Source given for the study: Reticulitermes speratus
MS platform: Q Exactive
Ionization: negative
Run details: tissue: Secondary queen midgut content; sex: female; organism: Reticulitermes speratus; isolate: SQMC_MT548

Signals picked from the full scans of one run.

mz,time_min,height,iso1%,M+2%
421.8411,12.75,1.9e4,-,-
226.9270,12.75,1.8e4,-,-
296.8995,12.75,1.7e4,-,-
340.8550,12.75,1.4e4,-,-
300.9619,12.75,1.4e4,-,-
414.9115,12.79,1.9e4,-,-
260.9319,12.79,1.8e4,-,-
419.9845,12.79,1.6e4,-,-
300.9116,12.79,1.4e4,-,-
313.2383,12.82,1.5e4,-,-
469.8297,12.82,1.4e4,-,-
344.9786,12.82,1.3e4,-,-
660.7083,12.85,1.9e4,-,-
374.8458,12.85,1.8e4,-,-
343.1239,12.85,1.6e4,-,-
302.9426,12.85,1.5e4,-,-
407.1869,12.87,3.5e4,-,-
534.8041,12.87,2.8e4,-,-
385.8337,12.87,1.9e4,-,-
410.8119,12.87,1.6e4,-,-
250.9074,12.87,1.6e4,-,-
298.9136,12.87,1.6e4,-,-
296.9128,12.87,1.4e4,-,-
703.2620,12.90,2.2e4,-,-
573.7883,12.90,2.1e4,-,-
397.8532,12.90,1.5e4,-,-
294.9146,12.90,1.4e4,-,-
498.7837,12.92,1.6e4,-,-
322.9130,12.92,1.4e4,-,-
330.9084,12.96,1.5e4,-,-
396.9090,12.96,1.4e4,-,-
226.9657,12.96,1.4e4,-,-
439.8142,12.96,1.3e4,-,-
384.8840,12.98,2.3e4,-,-
391.8715,12.98,1.5e4,-,-
491.8242,12.98,1.3e4,-,-
400.8570,13.01,1.8e4,-,-
566.7730,13.01,1.3e4,-,-
291.8747,13.01,1.3e4,-,-
280.9827,13.04,1.8e4,-,-
371.8492,13.04,1.7e4,-,-
311.8515,13.04,1.6e4,-,-
485.8390,13.04,1.4e4,-,-
356.9224,13.04,1.4e4,-,-
459.8032,13.04,1.3e4,-,-
354.9571,13.07,1.3e4,-,-
434.1646,13.09,1.9e4,-,-
405.8638,13.09,1.5e4,-,-
440.7909,13.09,1.4e4,-,-
340.9162,13.09,1.3e4,-,-
442.8330,13.09,1.3e4,-,-
466.8166,13.12,2.0e4,-,-
336.8794,13.12,1.8e4,-,-
402.9385,13.12,1.5e4,-,-
394.8393,13.12,1.5e4,-,-
535.8051,13.12,1.4e4,-,-
457.8348,13.12,1.3e4,-,-
426.8374,13.12,1.3e4,-,-
452.8467,13.15,1.5e4,-,-
337.9162,13.15,1.5e4,-,-
298.2467,13.15,1.4e4,-,-
494.8210,13.17,1.4e4,-,-
417.2852,13.20,1.8e4,-,-
445.8311,13.20,1.8e4,-,-
421.8830,13.20,1.3e4,-,-
387.8333,13.20,1.3e4,-,-
453.8208,13.22,2.1e4,-,-
532.9245,13.22,1.7e4,-,-
434.8723,13.25,1.5e4,-,-
566.7721,13.25,1.4e4,-,-
299.9603,13.25,1.4e4,-,-
459.8376,13.28,2.5e4,-,-
478.8509,13.28,2.1e4,-,-
232.9440,13.28,1.9e4,-,-
380.8997,13.28,1.9e4,-,-
412.8647,13.28,1.8e4,-,-
523.7745,13.28,1.4e4,-,-
521.8443,13.31,1.8e4,-,-
344.8767,13.31,1.6e4,-,-
312.1717,13.31,1.4e4,-,-
346.8727,13.31,1.3e4,-,-
298.9138,13.31,1.3e4,-,-
451.8661,13.31,1.3e4,-,-
310.8799,13.34,1.8e4,-,-
575.7859,13.34,1.6e4,-,-
700.9078,13.37,1.6e4,-,-
391.8736,13.37,1.5e4,-,-
323.9098,13.37,1.5e4,-,-
382.8847,13.37,1.3e4,-,-
488.8085,13.39,2.7e4,-,-
521.7736,13.39,2.7e4,-,-
485.8395,13.39,1.7e4,-,-
313.9681,13.39,1.5e4,-,-
410.8117,13.39,1.4e4,-,-
274.8901,13.39,1.3e4,-,-
406.8466,13.43,2.1e4,-,-
317.8798,13.43,1.8e4,-,-
370.9311,13.43,1.4e4,-,-
248.9000,13.43,1.3e4,-,-
342.8242,13.46,2.1e4,-,-
